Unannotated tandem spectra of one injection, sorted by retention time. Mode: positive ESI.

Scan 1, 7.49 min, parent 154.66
| mz | I % |
| ---: | ---: |
| 54.89 | 21 |
| 70.84 | 17 |
| 94.94 | 13 |
| 96.23 | 7 |
| 98.58 | 4 |
| 108.82 | 36 |
| 110.89 | 5 |
| 111.92 | 6 |
| 112.91 | 36 |
| 122.91 | 8 |
| 126.79 | 22 |
| 136.77 | 26 |
| 140.67 | 100 |
| 154.87 | 13 |

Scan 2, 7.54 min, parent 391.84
| mz | I % |
| ---: | ---: |
| 112.50 | 2 |
| 148.88 | 100 |
| 166.12 | 3 |
| 166.73 | 44 |
| 259.97 | 12 |
| 260.58 | 15 |
| 278.61 | 80 |

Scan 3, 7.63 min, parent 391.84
| mz | I % |
| ---: | ---: |
| 111.85 | 2 |
| 112.74 | 5 |
| 148.90 | 100 |
| 166.67 | 58 |
| 259.14 | 3 |
| 260.43 | 33 |
| 278.60 | 83 |
| 373.63 | 3 |

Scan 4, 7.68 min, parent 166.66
| mz | I % |
| ---: | ---: |
| 84.62 | 10 |
| 94.42 | 8 |
| 104.74 | 12 |
| 114.49 | 3 |
| 119.87 | 49 |
| 120.83 | 13 |
| 124.70 | 8 |
| 130.80 | 12 |
| 134.70 | 43 |
| 138.91 | 53 |
| 148.00 | 43 |
| 148.68 | 37 |
| 151.48 | 4 |
| 152.46 | 100 |
| 166.79 | 29 |

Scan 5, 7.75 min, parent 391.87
| mz | I % |
| ---: | ---: |
| 112.61 | 3 |
| 148.90 | 100 |
| 149.84 | 5 |
| 166.66 | 56 |
| 167.80 | 3 |
| 260.39 | 23 |
| 278.70 | 76 |
| 279.79 | 3 |

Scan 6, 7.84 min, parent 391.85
| mz | I % |
| ---: | ---: |
| 112.55 | 4 |
| 148.91 | 100 |
| 149.78 | 3 |
| 166.68 | 48 |
| 180.70 | 2 |
| 258.95 | 2 |
| 259.84 | 4 |
| 260.45 | 18 |
| 277.76 | 2 |
| 278.66 | 70 |
| 279.78 | 2 |

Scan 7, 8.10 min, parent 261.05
| mz | I % |
| ---: | ---: |
| 135.87 | 77 |
| 136.89 | 6 |
| 146.82 | 4 |
| 154.91 | 14 |
| 204.66 | 2 |
| 215.59 | 8 |
| 232.13 | 6 |
| 232.89 | 64 |
| 233.87 | 7 |
| 243.74 | 2 |
| 260.90 | 100 |

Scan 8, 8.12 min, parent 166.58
| mz | I % |
| ---: | ---: |
| 103.54 | 15 |
| 104.76 | 22 |
| 119.89 | 30 |
| 120.74 | 22 |
| 130.78 | 27 |
| 131.76 | 4 |
| 133.82 | 6 |
| 134.73 | 48 |
| 138.92 | 26 |
| 146.64 | 35 |
| 147.81 | 29 |
| 148.71 | 94 |
| 149.58 | 9 |
| 152.35 | 100 |

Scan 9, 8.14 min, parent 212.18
| mz | I % |
| ---: | ---: |
| 110.77 | 21 |
| 120.82 | 10 |
| 128.95 | 9 |
| 140.33 | 8 |
| 147.38 | 10 |
| 149.73 | 4 |
| 162.33 | 8 |
| 165.66 | 10 |
| 167.81 | 46 |
| 175.99 | 5 |
| 177.05 | 9 |
| 182.86 | 4 |
| 183.91 | 11 |
| 184.91 | 7 |
| 186.74 | 9 |
| 189.62 | 5 |
| 194.71 | 100 |
| 211.93 | 29 |

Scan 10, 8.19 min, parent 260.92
| mz | I % |
| ---: | ---: |
| 118.69 | 2 |
| 135.85 | 84 |
| 146.81 | 8 |
| 152.94 | 2 |
| 154.87 | 14 |
| 204.55 | 4 |
| 215.76 | 9 |
| 232.86 | 100 |
| 244.01 | 4 |
| 260.86 | 89 |

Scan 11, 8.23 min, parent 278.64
| mz | I % |
| ---: | ---: |
| 95.85 | 3 |
| 132.56 | 7 |
| 149.04 | 17 |
| 163.09 | 6 |
| 166.54 | 7 |
| 204.47 | 100 |
| 206.81 | 3 |
| 218.82 | 3 |
| 220.49 | 8 |
| 236.96 | 4 |
| 260.98 | 14 |
| 278.78 | 2 |

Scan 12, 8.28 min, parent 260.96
| mz | I % |
| ---: | ---: |
| 135.85 | 96 |
| 136.99 | 4 |
| 146.87 | 8 |
| 154.88 | 14 |
| 187.74 | 3 |
| 215.65 | 9 |
| 232.82 | 76 |
| 233.90 | 3 |
| 243.95 | 4 |
| 260.91 | 100 |

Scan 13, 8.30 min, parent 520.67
| mz | I % |
| ---: | ---: |
| 259.37 | 15 |
| 291.79 | 32 |
| 295.39 | 6 |
| 298.56 | 24 |
| 326.81 | 100 |
| 335.48 | 33 |
| 336.75 | 33 |
| 342.42 | 31 |
| 348.14 | 9 |
| 356.86 | 24 |
| 384.06 | 4 |
| 395.95 | 16 |
| 403.61 | 50 |
| 442.94 | 11 |
| 464.24 | 30 |
| 472.80 | 18 |
| 492.07 | 7 |
| 500.74 | 13 |

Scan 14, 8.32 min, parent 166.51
| mz | I % |
| ---: | ---: |
| 92.44 | 4 |
| 94.37 | 3 |
| 104.81 | 23 |
| 106.90 | 4 |
| 120.00 | 35 |
| 124.92 | 3 |
| 133.69 | 11 |
| 134.59 | 23 |
| 136.62 | 4 |
| 138.82 | 12 |
| 148.81 | 100 |
| 150.02 | 11 |
| 152.52 | 70 |
| 161.35 | 3 |
| 164.90 | 4 |

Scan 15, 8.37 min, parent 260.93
| mz | I % |
| ---: | ---: |
| 135.88 | 100 |
| 146.85 | 11 |
| 154.89 | 18 |
| 215.61 | 12 |
| 232.87 | 74 |
| 244.04 | 3 |
| 260.89 | 90 |

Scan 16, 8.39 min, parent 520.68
| mz | I % |
| ---: | ---: |
| 277.87 | 9 |
| 282.81 | 12 |
| 342.16 | 21 |
| 346.14 | 9 |
| 352.48 | 27 |
| 356.06 | 2 |
| 384.23 | 49 |
| 389.70 | 19 |
| 402.44 | 23 |
| 408.83 | 7 |
| 432.70 | 25 |
| 433.69 | 20 |
| 474.49 | 8 |
| 475.82 | 19 |
| 478.95 | 8 |
| 501.65 | 15 |
| 520.97 | 100 |

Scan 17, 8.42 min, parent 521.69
| mz | I % |
| ---: | ---: |
| 221.71 | 19 |
| 260.76 | 90 |
| 289.78 | 16 |
| 343.37 | 22 |
| 350.69 | 29 |
| 367.06 | 21 |
| 368.58 | 24 |
| 389.75 | 31 |
| 394.76 | 16 |
| 395.76 | 28 |
| 409.57 | 66 |
| 453.18 | 21 |
| 464.11 | 100 |
| 477.56 | 27 |
| 505.09 | 25 |
| 508.50 | 32 |
| 512.54 | 36 |
| 518.69 | 48 |

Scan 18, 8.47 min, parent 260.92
| mz | I % |
| ---: | ---: |
| 135.85 | 100 |
| 146.87 | 9 |
| 154.86 | 15 |
| 204.66 | 3 |
| 215.73 | 7 |
| 232.80 | 82 |
| 243.83 | 4 |
| 260.89 | 89 |

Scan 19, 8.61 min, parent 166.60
| mz | I % |
| ---: | ---: |
| 84.00 | 8 |
| 104.87 | 9 |
| 110.88 | 12 |
| 119.70 | 53 |
| 121.09 | 12 |
| 122.79 | 15 |
| 134.65 | 39 |
| 137.86 | 4 |
| 138.92 | 42 |
| 148.47 | 100 |
| 149.66 | 15 |
| 151.19 | 13 |
| 152.45 | 97 |
| 161.42 | 7 |
| 166.74 | 20 |

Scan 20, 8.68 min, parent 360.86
| mz | I % |
| ---: | ---: |
| 207.28 | 9 |
| 243.97 | 5 |
| 271.07 | 4 |
| 311.77 | 8 |
| 313.91 | 15 |
| 315.06 | 5 |
| 316.85 | 6 |
| 324.56 | 8 |
| 332.64 | 100 |
| 333.75 | 11 |
| 334.59 | 10 |
| 346.53 | 5 |
| 359.24 | 5 |

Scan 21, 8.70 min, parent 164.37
| mz | I % |
| ---: | ---: |
| 103.44 | 5 |
| 104.75 | 12 |
| 119.66 | 23 |
| 120.66 | 15 |
| 131.66 | 13 |
| 132.65 | 40 |
| 133.51 | 51 |
| 134.90 | 4 |
| 138.77 | 10 |
| 145.85 | 3 |
| 146.80 | 5 |
| 149.58 | 100 |
| 150.50 | 47 |

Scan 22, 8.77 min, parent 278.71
| mz | I % |
| ---: | ---: |
| 148.82 | 58 |
| 166.58 | 38 |
| 203.27 | 10 |
| 204.49 | 100 |
| 222.01 | 6 |
| 250.86 | 18 |
| 260.72 | 7 |
| 263.59 | 30 |

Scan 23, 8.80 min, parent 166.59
| mz | I % |
| ---: | ---: |
| 56.83 | 9 |
| 83.59 | 7 |
| 84.68 | 8 |
| 104.82 | 12 |
| 106.59 | 25 |
| 119.79 | 52 |
| 120.71 | 28 |
| 124.14 | 6 |
| 130.29 | 10 |
| 133.50 | 10 |
| 134.70 | 41 |
| 138.83 | 18 |
| 147.19 | 29 |
| 148.56 | 75 |
| 149.35 | 13 |
| 151.57 | 15 |
| 152.41 | 100 |
| 166.80 | 61 |

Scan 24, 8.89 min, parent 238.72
| mz | I % |
| ---: | ---: |
| 108.80 | 4 |
| 118.67 | 6 |
| 160.95 | 3 |
| 162.07 | 7 |
| 162.88 | 100 |
| 164.80 | 6 |
| 175.87 | 14 |
| 178.94 | 8 |
| 180.77 | 7 |
| 191.42 | 5 |
| 192.52 | 24 |
| 194.89 | 4 |
| 196.10 | 6 |
| 202.48 | 6 |
| 206.86 | 5 |
| 220.83 | 40 |
| 221.58 | 13 |
| 224.54 | 17 |

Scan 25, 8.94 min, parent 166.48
| mz | I % |
| ---: | ---: |
| 104.54 | 12 |
| 119.78 | 37 |
| 120.66 | 30 |
| 121.88 | 10 |
| 133.49 | 4 |
| 134.71 | 40 |
| 138.92 | 29 |
| 146.99 | 6 |
| 147.83 | 36 |
| 148.62 | 15 |
| 149.56 | 7 |
| 151.36 | 17 |
| 152.44 | 100 |
| 166.33 | 3 |

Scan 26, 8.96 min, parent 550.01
| mz | I % |
| ---: | ---: |
| 304.09 | 3 |
| 305.03 | 3 |
| 416.93 | 22 |
| 434.97 | 100 |
| 460.84 | 12 |
| 489.50 | 11 |
| 504.54 | 6 |
| 505.60 | 2 |
| 507.03 | 2 |
| 514.44 | 3 |
| 519.85 | 3 |
| 532.06 | 93 |
| 533.35 | 2 |
| 535.22 | 3 |
| 550.26 | 4 |

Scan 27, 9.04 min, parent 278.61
| mz | I % |
| ---: | ---: |
| 109.44 | 4 |
| 149.04 | 34 |
| 166.82 | 7 |
| 203.82 | 22 |
| 204.66 | 100 |
| 224.79 | 13 |
| 232.54 | 22 |
| 233.26 | 6 |
| 246.69 | 8 |
| 256.10 | 5 |
| 260.89 | 3 |
| 261.82 | 15 |
| 268.55 | 16 |

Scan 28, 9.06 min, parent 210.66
| mz | I % |
| ---: | ---: |
| 68.12 | 6 |
| 80.95 | 8 |
| 105.73 | 4 |
| 106.84 | 5 |
| 122.52 | 5 |
| 146.96 | 5 |
| 148.84 | 100 |
| 152.64 | 20 |
| 163.63 | 6 |
| 164.89 | 9 |
| 166.76 | 77 |
| 177.51 | 7 |
| 182.71 | 56 |
| 183.33 | 7 |
| 191.28 | 9 |
| 192.66 | 36 |
| 193.54 | 4 |
| 210.72 | 21 |

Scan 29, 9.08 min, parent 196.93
| mz | I % |
| ---: | ---: |
| 69.88 | 15 |
| 83.43 | 2 |
| 85.48 | 6 |
| 112.84 | 33 |
| 123.02 | 4 |
| 140.62 | 10 |
| 150.76 | 8 |
| 161.06 | 7 |
| 163.87 | 10 |
| 164.67 | 3 |
| 168.21 | 3 |
| 168.92 | 100 |
| 169.69 | 12 |
| 177.85 | 8 |
| 178.68 | 20 |
| 179.92 | 11 |
| 182.43 | 24 |
| 196.91 | 88 |

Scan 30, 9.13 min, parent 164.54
| mz | I % |
| ---: | ---: |
| 90.81 | 7 |
| 102.00 | 7 |
| 105.67 | 4 |
| 106.99 | 17 |
| 117.52 | 11 |
| 119.59 | 15 |
| 130.55 | 4 |
| 131.75 | 35 |
| 132.95 | 52 |
| 133.65 | 13 |
| 134.75 | 10 |
| 146.72 | 44 |
| 147.76 | 13 |
| 148.74 | 39 |
| 149.57 | 100 |
| 150.48 | 65 |
| 162.99 | 8 |
| 164.83 | 53 |

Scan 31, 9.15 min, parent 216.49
| mz | I % |
| ---: | ---: |
| 70.65 | 11 |
| 127.36 | 8 |
| 129.17 | 21 |
| 139.85 | 9 |
| 143.90 | 9 |
| 146.68 | 15 |
| 154.57 | 21 |
| 156.90 | 7 |
| 159.68 | 8 |
| 173.03 | 8 |
| 183.47 | 4 |
| 197.80 | 13 |
| 198.74 | 100 |
| 216.29 | 34 |

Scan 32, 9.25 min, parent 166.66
| mz | I % |
| ---: | ---: |
| 83.55 | 4 |
| 104.72 | 21 |
| 119.92 | 26 |
| 120.91 | 21 |
| 124.86 | 4 |
| 133.61 | 5 |
| 134.51 | 67 |
| 139.08 | 11 |
| 148.75 | 35 |
| 151.26 | 7 |
| 152.54 | 100 |
| 156.50 | 5 |
| 166.70 | 31 |

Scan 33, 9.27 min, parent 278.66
| mz | I % |
| ---: | ---: |
| 95.76 | 3 |
| 142.91 | 4 |
| 148.79 | 54 |
| 166.69 | 30 |
| 179.03 | 8 |
| 203.06 | 6 |
| 204.55 | 100 |
| 222.45 | 6 |
| 232.72 | 8 |
| 234.76 | 10 |
| 245.75 | 5 |
| 249.49 | 10 |
| 250.44 | 9 |
| 260.29 | 17 |
| 260.95 | 3 |
| 262.69 | 13 |
| 263.66 | 5 |
| 278.84 | 6 |

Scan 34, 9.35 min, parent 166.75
| mz | I % |
| ---: | ---: |
| 83.53 | 5 |
| 106.78 | 8 |
| 120.08 | 16 |
| 120.94 | 3 |
| 134.68 | 25 |
| 136.82 | 8 |
| 138.04 | 4 |
| 138.90 | 10 |
| 148.64 | 24 |
| 151.70 | 8 |
| 152.45 | 100 |
| 166.76 | 23 |

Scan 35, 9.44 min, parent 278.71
| mz | I % |
| ---: | ---: |
| 115.67 | 11 |
| 148.87 | 42 |
| 149.47 | 5 |
| 166.75 | 32 |
| 180.56 | 5 |
| 190.73 | 4 |
| 194.93 | 3 |
| 203.85 | 16 |
| 204.64 | 100 |
| 217.82 | 5 |
| 222.80 | 3 |
| 224.95 | 2 |
| 232.26 | 5 |
| 242.99 | 4 |
| 260.56 | 10 |
| 261.82 | 4 |
| 263.49 | 6 |
| 264.76 | 7 |

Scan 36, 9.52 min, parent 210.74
| mz | I % |
| ---: | ---: |
| 83.64 | 8 |
| 104.65 | 15 |
| 109.04 | 4 |
| 122.53 | 2 |
| 128.77 | 5 |
| 148.23 | 13 |
| 148.86 | 100 |
| 153.62 | 3 |
| 163.48 | 2 |
| 166.83 | 68 |
| 177.74 | 6 |
| 178.75 | 12 |
| 182.97 | 43 |
| 184.51 | 7 |
| 191.87 | 2 |
| 192.73 | 19 |
| 196.39 | 5 |
| 211.06 | 5 |

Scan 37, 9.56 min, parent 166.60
| mz | I % |
| ---: | ---: |
| 56.68 | 9 |
| 74.57 | 7 |
| 104.67 | 9 |
| 110.47 | 7 |
| 119.03 | 15 |
| 119.94 | 27 |
| 120.88 | 15 |
| 130.65 | 15 |
| 133.80 | 3 |
| 134.72 | 21 |
| 138.62 | 23 |
| 148.73 | 68 |
| 149.65 | 24 |
| 151.01 | 21 |
| 151.75 | 3 |
| 152.53 | 100 |
| 166.64 | 18 |

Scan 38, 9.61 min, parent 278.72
| mz | I % |
| ---: | ---: |
| 119.90 | 3 |
| 133.16 | 3 |
| 148.81 | 60 |
| 166.60 | 39 |
| 186.59 | 5 |
| 204.42 | 100 |
| 221.30 | 7 |
| 221.93 | 5 |
| 232.79 | 12 |
| 249.23 | 3 |
| 259.49 | 5 |
| 264.32 | 4 |
| 278.57 | 4 |

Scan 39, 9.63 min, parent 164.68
| mz | I % |
| ---: | ---: |
| 88.85 | 11 |
| 102.64 | 14 |
| 105.66 | 29 |
| 106.75 | 16 |
| 117.56 | 33 |
| 120.17 | 16 |
| 131.73 | 30 |
| 132.75 | 35 |
| 133.56 | 100 |
| 136.77 | 31 |
| 145.77 | 48 |
| 146.45 | 34 |
| 147.62 | 12 |
| 149.55 | 84 |
| 150.48 | 76 |
| 164.91 | 74 |

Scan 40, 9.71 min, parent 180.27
| mz | I % |
| ---: | ---: |
| 120.84 | 64 |
| 121.82 | 11 |
| 122.73 | 13 |
| 133.48 | 5 |
| 137.69 | 100 |
| 138.45 | 3 |
| 162.64 | 59 |
| 164.64 | 4 |
| 167.32 | 3 |

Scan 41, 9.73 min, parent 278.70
| mz | I % |
| ---: | ---: |
| 148.86 | 48 |
| 166.71 | 27 |
| 187.72 | 4 |
| 204.55 | 100 |
| 213.69 | 11 |
| 222.62 | 12 |
| 236.14 | 4 |
| 246.95 | 20 |
| 260.46 | 7 |
| 261.84 | 6 |
| 264.00 | 4 |
| 266.46 | 13 |
| 279.07 | 11 |

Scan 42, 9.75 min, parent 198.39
| mz | I % |
| ---: | ---: |
| 85.82 | 55 |
| 113.84 | 41 |
| 124.82 | 17 |
| 129.75 | 25 |
| 163.64 | 66 |
| 165.78 | 30 |
| 166.59 | 51 |
| 168.81 | 24 |
| 169.71 | 53 |
| 170.51 | 24 |
| 179.71 | 100 |
| 180.94 | 62 |
| 183.06 | 5 |
| 184.56 | 17 |
| 198.76 | 37 |

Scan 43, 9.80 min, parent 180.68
| mz | I % |
| ---: | ---: |
| 88.44 | 7 |
| 93.73 | 3 |
| 104.72 | 4 |
| 120.86 | 40 |
| 121.95 | 3 |
| 122.82 | 12 |
| 134.15 | 3 |
| 136.96 | 7 |
| 137.73 | 100 |
| 148.64 | 49 |
| 150.77 | 4 |
| 152.75 | 12 |
| 161.85 | 25 |
| 162.73 | 55 |
| 163.88 | 4 |
| 165.81 | 18 |
| 166.72 | 25 |
| 180.83 | 17 |

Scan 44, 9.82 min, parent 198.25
| mz | I % |
| ---: | ---: |
| 85.73 | 32 |
| 96.84 | 100 |
| 107.92 | 13 |
| 113.93 | 18 |
| 123.96 | 37 |
| 126.29 | 15 |
| 138.24 | 14 |
| 146.65 | 22 |
| 152.83 | 45 |
| 162.95 | 55 |
| 166.86 | 13 |
| 169.93 | 85 |
| 179.74 | 85 |
| 180.63 | 57 |
| 181.93 | 45 |
| 184.69 | 46 |
| 188.56 | 42 |
| 197.88 | 59 |

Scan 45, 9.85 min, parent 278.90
| mz | I % |
| ---: | ---: |
| 104.78 | 6 |
| 148.69 | 22 |
| 165.38 | 4 |
| 166.46 | 28 |
| 203.83 | 11 |
| 204.58 | 100 |
| 206.53 | 2 |
| 219.00 | 2 |
| 247.50 | 9 |
| 250.46 | 8 |
| 263.28 | 5 |
| 264.61 | 3 |
| 267.35 | 5 |

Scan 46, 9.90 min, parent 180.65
| mz | I % |
| ---: | ---: |
| 104.79 | 6 |
| 112.78 | 8 |
| 120.83 | 40 |
| 122.81 | 39 |
| 124.66 | 3 |
| 134.34 | 25 |
| 137.92 | 70 |
| 138.93 | 13 |
| 148.56 | 100 |
| 152.75 | 38 |
| 162.04 | 48 |
| 162.87 | 68 |
| 163.61 | 2 |
| 165.34 | 28 |
| 166.39 | 29 |
| 170.26 | 4 |
| 180.70 | 79 |

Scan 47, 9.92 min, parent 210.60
| mz | I % |
| ---: | ---: |
| 69.62 | 8 |
| 107.02 | 7 |
| 124.66 | 5 |
| 140.72 | 15 |
| 147.81 | 7 |
| 148.86 | 100 |
| 149.77 | 5 |
| 166.92 | 99 |
| 175.07 | 7 |
| 175.94 | 7 |
| 177.29 | 11 |
| 182.93 | 72 |
| 184.74 | 6 |
| 192.09 | 8 |
| 192.90 | 26 |
| 193.94 | 39 |
| 195.37 | 40 |
| 210.60 | 19 |

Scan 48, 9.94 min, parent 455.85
| mz | I % |
| ---: | ---: |
| 265.13 | 30 |
| 282.96 | 100 |
| 343.45 | 8 |
| 354.98 | 6 |
| 372.82 | 54 |
| 409.64 | 30 |
| 411.84 | 25 |
| 425.69 | 3 |
| 428.04 | 47 |
| 434.39 | 3 |
| 440.32 | 10 |
| 445.74 | 8 |
| 455.99 | 52 |

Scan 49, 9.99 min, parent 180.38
| mz | I % |
| ---: | ---: |
| 105.76 | 32 |
| 106.92 | 17 |
| 115.37 | 19 |
| 120.81 | 77 |
| 121.92 | 10 |
| 122.63 | 15 |
| 132.87 | 5 |
| 137.75 | 83 |
| 138.75 | 6 |
| 147.58 | 20 |
| 148.65 | 55 |
| 161.26 | 14 |
| 162.69 | 100 |
| 166.57 | 5 |

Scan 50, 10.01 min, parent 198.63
| mz | I % |
| ---: | ---: |
| 85.90 | 19 |
| 113.87 | 25 |
| 114.88 | 7 |
| 138.85 | 16 |
| 151.71 | 14 |
| 152.72 | 22 |
| 158.57 | 8 |
| 161.59 | 8 |
| 162.91 | 16 |
| 165.42 | 6 |
| 166.44 | 46 |
| 167.68 | 7 |
| 169.85 | 20 |
| 179.87 | 36 |
| 180.75 | 100 |
| 183.49 | 11 |
| 184.24 | 15 |
| 198.52 | 11 |

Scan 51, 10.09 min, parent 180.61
| mz | I % |
| ---: | ---: |
| 84.84 | 7 |
| 104.95 | 5 |
| 106.37 | 8 |
| 120.92 | 24 |
| 121.83 | 3 |
| 122.70 | 15 |
| 124.74 | 6 |
| 134.82 | 11 |
| 137.73 | 30 |
| 138.57 | 22 |
| 148.09 | 5 |
| 148.78 | 24 |
| 152.41 | 26 |
| 162.77 | 100 |
| 164.14 | 6 |
| 165.59 | 18 |
| 166.40 | 22 |
| 180.70 | 38 |

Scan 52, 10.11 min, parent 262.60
| mz | I % |
| ---: | ---: |
| 125.42 | 24 |
| 158.50 | 12 |
| 200.82 | 24 |
| 201.91 | 4 |
| 217.05 | 7 |
| 222.23 | 13 |
| 230.66 | 27 |
| 234.10 | 3 |
| 236.53 | 5 |
| 244.53 | 100 |
| 247.86 | 11 |
| 262.94 | 17 |

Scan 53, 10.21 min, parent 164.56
| mz | I % |
| ---: | ---: |
| 102.47 | 12 |
| 117.53 | 20 |
| 119.35 | 12 |
| 131.62 | 51 |
| 132.66 | 51 |
| 133.58 | 41 |
| 136.29 | 17 |
| 146.78 | 76 |
| 149.45 | 100 |
| 150.41 | 64 |
| 164.86 | 34 |

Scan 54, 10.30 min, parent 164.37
| mz | I % |
| ---: | ---: |
| 68.52 | 6 |
| 82.46 | 8 |
| 89.64 | 14 |
| 105.04 | 7 |
| 106.25 | 9 |
| 118.59 | 6 |
| 119.39 | 32 |
| 122.97 | 5 |
| 131.67 | 22 |
| 132.69 | 37 |
| 133.55 | 55 |
| 135.64 | 17 |
| 146.78 | 21 |
| 147.81 | 17 |
| 150.03 | 100 |
| 150.72 | 20 |
| 162.68 | 5 |

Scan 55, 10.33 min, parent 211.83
| mz | I % |
| ---: | ---: |
| 85.82 | 4 |
| 118.89 | 4 |
| 122.76 | 6 |
| 146.56 | 7 |
| 148.85 | 46 |
| 149.73 | 7 |
| 152.73 | 12 |
| 164.90 | 11 |
| 166.76 | 100 |
| 168.06 | 6 |
| 174.72 | 4 |
| 175.50 | 5 |
| 178.46 | 8 |
| 182.73 | 31 |
| 192.62 | 24 |
| 194.00 | 16 |
| 194.73 | 42 |
| 211.68 | 4 |

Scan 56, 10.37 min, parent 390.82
| mz | I % |
| ---: | ---: |
| 112.20 | 2 |
| 148.91 | 100 |
| 165.83 | 2 |
| 166.67 | 60 |
| 259.62 | 3 |
| 260.36 | 15 |
| 278.64 | 77 |

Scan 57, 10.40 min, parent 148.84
| mz | I % |
| ---: | ---: |
| 54.66 | 4 |
| 89.79 | 3 |
| 101.12 | 3 |
| 116.48 | 75 |
| 120.42 | 5 |
| 129.87 | 16 |
| 130.57 | 12 |
| 132.48 | 3 |
| 133.87 | 3 |
| 134.50 | 100 |
| 138.41 | 21 |
| 148.81 | 45 |

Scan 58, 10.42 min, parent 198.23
| mz | I % |
| ---: | ---: |
| 83.54 | 15 |
| 85.79 | 45 |
| 95.91 | 18 |
| 112.77 | 41 |
| 135.05 | 31 |
| 138.77 | 30 |
| 154.78 | 41 |
| 162.72 | 38 |
| 168.57 | 37 |
| 169.56 | 38 |
| 179.68 | 15 |
| 180.97 | 33 |
| 183.44 | 46 |
| 186.27 | 21 |
| 198.04 | 100 |

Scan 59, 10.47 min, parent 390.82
| mz | I % |
| ---: | ---: |
| 112.55 | 4 |
| 148.91 | 100 |
| 166.64 | 41 |
| 260.36 | 22 |
| 278.62 | 74 |

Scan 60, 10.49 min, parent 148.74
| mz | I % |
| ---: | ---: |
| 72.86 | 2 |
| 84.52 | 2 |
| 100.29 | 3 |
| 102.44 | 7 |
| 104.80 | 6 |
| 116.51 | 91 |
| 120.82 | 11 |
| 129.39 | 17 |
| 130.67 | 23 |
| 132.06 | 3 |
| 133.47 | 5 |
| 134.51 | 100 |
| 148.90 | 5 |

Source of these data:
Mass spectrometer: LCQ Advantage
Preparation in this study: Culture extracts fractionated into seven fractions (A-G), each run in triplicate; LC-MS/MS on an LCQ Advantage ion trap.
Run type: medium control
Treatment: taurolithocholic acid (TLCA)
Title: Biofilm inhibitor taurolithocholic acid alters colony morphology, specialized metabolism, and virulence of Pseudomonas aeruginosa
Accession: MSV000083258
